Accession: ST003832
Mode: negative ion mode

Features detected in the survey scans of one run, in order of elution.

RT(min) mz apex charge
4.93 212.057 5.1e4 -
4.93 157.015 4.9e4 -
4.93 916.194 4.5e4 -
4.95 376.070 1.1e5 1
4.98 100.986 7.4e4 -
4.98 152.036 6.2e4 -
4.98 293.998 5.7e4 -
4.98 220.179 5.6e4 -
4.98 914.195 4.9e4 -
4.98 404.089 4.4e4 -
5.01 915.192 9.3e4 -
5.01 453.108 8.9e4 -
5.01 199.025 5.1e4 -
5.01 129.024 4.9e4 -
5.01 586.096 4.9e4 -
5.01 173.027 4.6e4 -
5.01 900.180 4.5e4 -
5.01 122.025 4.1e4 -
5.01 153.031 4.0e4 -
5.03 294.994 2.0e5 -
5.03 236.005 1.1e5 -
5.03 168.031 4.2e4 -
5.03 466.103 3.9e4 -
5.06 448.091 6.0e4 -
5.08 153.067 8.8e4 -
5.08 266.067 7.8e4 -
5.08 245.078 6.5e4 -
5.08 129.015 6.3e4 -
5.08 158.046 5.5e4 -
5.08 587.092 5.4e4 -
5.08 225.052 5.0e4 -
5.08 163.016 3.9e4 -
5.10 319.049 1.6e5 -
5.10 347.043 1.3e5 -
5.10 344.032 1.1e5 -
5.10 291.053 1.0e5 -
5.10 551.106 6.9e4 -
5.10 318.052 4.0e4 -
5.11 127.052 6.4e4 -
5.13 469.119 7.2e4 -
5.13 195.042 5.1e4 -
5.16 848.609 3.9e4 -
5.18 109.041 7.1e4 -
5.18 127.999 4.1e4 -
5.21 136.101 1.4e5 -
5.21 145.034 5.3e4 -
5.21 713.124 4.4e4 -
5.23 129.015 7.5e4 -
5.23 146.025 4.2e4 -
5.25 372.972 1.4e5 -
5.25 346.032 5.7e4 -
5.26 795.149 5.7e4 -
5.26 154.088 5.6e4 -
5.26 112.040 4.5e4 -
5.26 869.187 4.1e4 -
5.26 213.186 4.0e4 -
5.28 343.053 1.1e5 -
5.28 345.028 4.6e5 -
5.28 309.047 2.3e5 1
5.28 169.099 8.1e4 -
5.28 191.011 7.4e4 -
5.28 145.010 6.8e4 -
5.28 191.013 6.4e4 -
5.28 404.065 5.4e4 -
5.28 156.031 5.2e4 -
5.28 191.029 5.1e4 -
5.28 220.179 4.5e4 -
5.28 112.999 4.0e4 -
5.31 318.065 1.0e5 -
5.31 901.177 9.1e4 -
5.31 900.180 5.5e4 -
5.31 883.165 4.9e4 -
5.31 172.958 4.8e4 -
5.33 121.041 4.8e4 -
5.35 378.049 4.9e4 -
5.36 129.015 7.5e4 -
5.36 215.068 5.6e4 -
5.36 371.975 5.0e4 -
5.36 848.608 4.4e4 -
5.36 459.058 4.2e4 -
5.38 146.025 4.5e4 -
5.41 186.041 5.3e4 -
5.41 130.993 5.0e4 -
5.46 244.047 1.4e5 -
5.51 112.004 4.4e4 -
5.53 255.063 4.3e4 -
5.56 171.041 1.2e5 -
5.56 191.011 9.3e4 -
5.56 130.051 6.0e4 -
5.56 191.028 6.0e4 -
5.56 103.999 5.1e4 -
5.56 163.018 4.9e4 -
5.58 87.009 4.6e5 -
5.58 433.080 9.4e4 -
5.58 137.036 5.4e4 -
5.58 350.043 4.5e4 -
5.58 231.051 4.1e4 -
5.61 111.020 2.1e5 -
5.61 96.009 4.9e4 -
5.61 109.041 4.7e4 -
5.61 212.057 4.4e4 -
5.63 129.014 1.3e5 -
5.66 191.089 6.4e4 -
5.66 213.186 3.9e4 -
5.68 160.062 9.2e4 -
5.71 129.015 1.4e5 -
5.71 417.030 1.1e5 -
5.71 207.052 6.2e4 -
5.71 391.054 6.0e4 -
5.71 137.025 4.1e4 -
5.73 479.068 8.1e4 1
5.73 201.041 7.4e4 -
5.73 114.936 6.3e4 -
5.73 145.051 5.4e4 -
5.73 238.979 4.5e4 -
5.76 390.049 4.7e5 -
5.76 379.033 2.7e5 -
5.76 261.062 2.3e5 1
5.76 159.030 2.1e5 -
5.76 293.052 1.7e5 1
5.76 273.026 1.3e5 -
5.76 191.028 1.0e5 -
5.76 171.030 8.7e4 -
5.76 400.034 7.7e4 -
5.76 378.037 7.1e4 -
5.76 379.016 6.2e4 -
5.76 94.030 6.1e4 -
5.76 392.074 5.9e4 -
5.76 363.057 5.6e4 -
5.76 313.018 5.1e4 -
5.76 351.075 4.6e4 -
5.76 294.047 4.5e4 -
5.78 461.075 1.3e5 -
5.78 218.104 4.9e4 -
5.78 162.013 4.2e4 -
5.80 138.020 1.2e5 -
5.80 479.085 4.5e4 -
5.80 141.031 4.0e4 -
5.83 194.992 8.6e4 -
5.83 192.040 7.5e4 -
5.83 84.017 6.5e4 -
5.83 130.993 6.2e4 -
5.83 281.028 5.4e4 -
5.83 335.080 4.7e4 -
5.83 137.941 4.3e4 -
5.85 435.040 1.1e5 -
5.85 112.012 3.0e5 -
5.85 179.056 6.6e4 -
5.85 397.063 5.6e4 -
5.85 346.043 5.1e4 1
5.85 199.013 5.1e4 -
5.85 403.034 4.7e4 -
5.85 348.075 4.7e4 -
5.85 173.026 4.0e4 -
5.88 381.032 5.4e5 1
5.88 321.064 4.9e5 1
5.88 317.016 4.3e5 -
5.88 431.069 3.5e5 -
5.88 218.031 3.2e5 -
5.88 392.048 3.1e5 -
5.88 141.020 2.9e5 -
5.88 382.064 2.6e5 -
5.88 402.062 2.5e5 -
5.88 351.022 2.4e5 -
5.88 100.004 2.3e5 -
5.88 116.983 2.3e5 -
5.88 219.015 2.2e5 -
5.88 220.047 2.0e5 -
5.88 348.063 2.0e5 -
5.88 418.044 1.9e5 1
5.88 208.986 1.8e5 -
5.88 422.059 1.6e5 -
5.88 389.053 1.6e5 -
5.88 381.079 1.5e5 1
5.88 275.041 1.2e5 -
5.88 487.021 9.9e4 -
5.88 335.027 9.2e4 -
5.88 399.043 9.1e4 -
5.88 374.026 8.9e4 -
5.88 232.047 8.3e4 -
5.88 338.045 7.8e4 -
5.88 303.036 7.6e4 -
5.88 305.052 6.4e4 -
5.88 325.019 6.3e4 -
5.88 459.026 6.1e4 -
5.88 313.005 6.1e4 -
5.88 384.098 6.0e4 -
5.88 294.983 5.8e4 -
5.88 130.051 5.7e4 -
5.88 555.067 5.5e4 -
5.88 109.041 4.6e4 -
5.88 179.020 4.5e4 -
5.88 238.072 4.4e4 -
5.88 275.058 4.4e4 -
5.88 250.987 4.4e4 -
5.88 430.084 4.3e4 -
5.88 114.992 4.3e4 -
5.88 380.037 4.2e4 -
5.88 351.058 3.9e4 -
5.88 282.019 3.9e4 -
